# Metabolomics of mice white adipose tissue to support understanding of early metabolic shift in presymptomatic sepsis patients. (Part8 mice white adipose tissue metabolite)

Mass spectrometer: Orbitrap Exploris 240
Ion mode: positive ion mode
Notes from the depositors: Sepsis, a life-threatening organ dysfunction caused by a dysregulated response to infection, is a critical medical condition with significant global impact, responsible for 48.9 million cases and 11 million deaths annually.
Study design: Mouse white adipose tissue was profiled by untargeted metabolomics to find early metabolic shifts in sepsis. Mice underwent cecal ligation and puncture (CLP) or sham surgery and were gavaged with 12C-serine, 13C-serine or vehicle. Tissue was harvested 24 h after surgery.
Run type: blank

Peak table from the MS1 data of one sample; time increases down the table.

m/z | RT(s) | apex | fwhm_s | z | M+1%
168.102 | 673 | 6.6e4 | 11 | - | -
313.310 | 673 | 6.3e4 | 20 | - | -
89.071 | 673 | 8.9e4 | 58 | - | -
199.126 | 673 | 7.9e4 | 17 | - | -
193.122 | 673 | 7.6e4 | 13 | - | -
343.296 | 673 | 7.1e4 | 11 | - | -
196.126 | 673 | 6.6e4 | 7 | - | -
84.044 | 674 | 7.3e4 | 19 | - | -
337.271 | 674 | 6.6e4 | 10 | - | -
202.144 | 674 | 5.4e4 | 5 | - | -
540.410 | 675 | 1.9e5 | 7 | - | -
420.319 | 675 | 9.4e4 | 19 | - | -
197.117 | 675 | 7.0e4 | 41 | - | -
73.969 | 675 | 6.4e4 | 5 | - | -
732.447 | 676 | 3.5e5 | 6 | 1 | 55
587.868 | 676 | 7.6e4 | 19 | - | -
139.075 | 676 | 7.6e4 | 26 | - | -
615.488 | 676 | 6.9e4 | 5 | - | -
115.039 | 677 | 1.2e5 | 14 | - | -
309.240 | 677 | 1.1e5 | 7 | - | -
267.231 | 677 | 7.7e4 | 52 | - | -
197.154 | 677 | 7.7e4 | 55 | - | -
359.243 | 677 | 7.4e4 | 7 | - | -
281.211 | 677 | 5.7e4 | 6 | - | -
269.248 | 677 | 4.3e5 | 7 | 1 | 17
267.268 | 677 | 7.9e4 | 36 | - | -
153.127 | 677 | 6.9e4 | 21 | - | -
331.889 | 677 | 6.9e4 | 22 | - | -
70.073 | 677 | 6.9e4 | 14 | - | -
207.159 | 677 | 6.8e4 | 3 | - | -
571.461 | 677 | 6.5e4 | 5 | - | -
106.086 | 677 | 5.7e4 | 5 | - | -
135.102 | 677 | 5.5e4 | 12 | - | -
87.084 | 678 | 2.2e5 | 12 | - | -
556.342 | 678 | 1.5e5 | 5 | - | -
103.075 | 678 | 8.2e4 | 45 | - | -
760.463 | 678 | 8.0e4 | 9 | - | -
688.421 | 679 | 3.6e5 | 6 | 1 | 50
280.264 | 679 | 2.1e5 | 5 | - | -
579.361 | 679 | 9.9e4 | 15 | - | -
315.253 | 679 | 9.8e4 | 9 | - | -
172.170 | 679 | 8.6e4 | 47 | - | -
593.442 | 679 | 7.5e4 | 6 | - | -
446.802 | 679 | 7.5e4 | 16 | - | -
347.125 | 679 | 7.1e4 | 13 | - | -
177.956 | 679 | 6.4e4 | 9 | - | -
125.032 | 679 | 6.3e4 | 9 | - | -
527.435 | 679 | 6.3e4 | 5 | - | -
557.348 | 679 | 1.2e5 | 70 | - | -
448.336 | 679 | 9.8e4 | 9 | - | -
163.075 | 679 | 8.5e4 | 58 | - | -
565.855 | 679 | 7.9e4 | 49 | - | -
193.970 | 679 | 7.8e4 | 62 | - | -
619.527 | 679 | 7.8e4 | 56 | - | -
326.147 | 679 | 7.4e4 | 20 | - | -
253.143 | 679 | 7.3e4 | 20 | - | -
245.051 | 679 | 6.8e4 | 6 | - | -
538.539 | 679 | 6.2e4 | 10 | - | -
216.086 | 679 | 6.2e4 | 5 | - | -
644.395 | 680 | 2.6e5 | 5 | 1 | 56
600.368 | 680 | 1.9e5 | 6 | - | -
601.373 | 680 | 1.5e5 | 7 | - | -
113.096 | 680 | 7.8e4 | 17 | - | -
143.070 | 680 | 7.5e4 | 8 | - | -
193.159 | 680 | 6.7e4 | 5 | - | -
365.303 | 680 | 6.5e4 | 5 | - | -
361.222 | 680 | 5.8e4 | 7 | - | -
221.154 | 680 | 5.6e4 | 7 | - | -
111.044 | 680 | 5.5e4 | 6 | - | -
349.238 | 681 | 1.8e5 | 5 | - | -
426.324 | 681 | 1.2e5 | 9 | 2 | 60
716.436 | 681 | 7.8e4 | 4 | - | -
308.280 | 681 | 5.9e4 | 9 | - | -
452.358 | 681 | 1.1e5 | 5 | - | -
103.050 | 681 | 8.2e4 | 16 | - | -
323.916 | 681 | 8.1e4 | 89 | - | -
434.852 | 681 | 6.8e4 | 4 | - | -
790.588 | 682 | 1.5e5 | 9 | 1 | 65
215.126 | 682 | 8.2e4 | 10 | - | -
244.227 | 682 | 7.6e4 | 19 | - | -
268.227 | 682 | 7.2e4 | 6 | - | -
174.992 | 682 | 5.2e4 | 7 | - | -
632.277 | 683 | 7.0e4 | 7 | - | -
631.393 | 683 | 6.2e4 | 5 | - | -
158.118 | 683 | 5.3e4 | 8 | - | -
404.312 | 683 | 9.3e4 | 7 | - | -
257.190 | 683 | 7.5e4 | 7 | - | -
237.185 | 683 | 7.0e4 | 26 | - | -
196.126 | 683 | 6.3e4 | 18 | - | -
73.969 | 683 | 6.3e4 | 4 | - | -
529.332 | 683 | 5.7e4 | 5 | - | -
207.174 | 683 | 5.6e4 | 10 | - | -
746.563 | 684 | 3.0e5 | 9 | - | -
150.112 | 684 | 7.6e4 | 14 | - | -
127.075 | 684 | 7.4e4 | 111 | - | -
229.143 | 684 | 6.4e4 | 12 | - | -
422.311 | 684 | 6.2e4 | 9 | - | -
67.054 | 684 | 5.7e4 | 7 | - | -
479.371 | 684 | 8.2e4 | 49 | - | -
143.107 | 684 | 7.9e4 | 17 | - | -
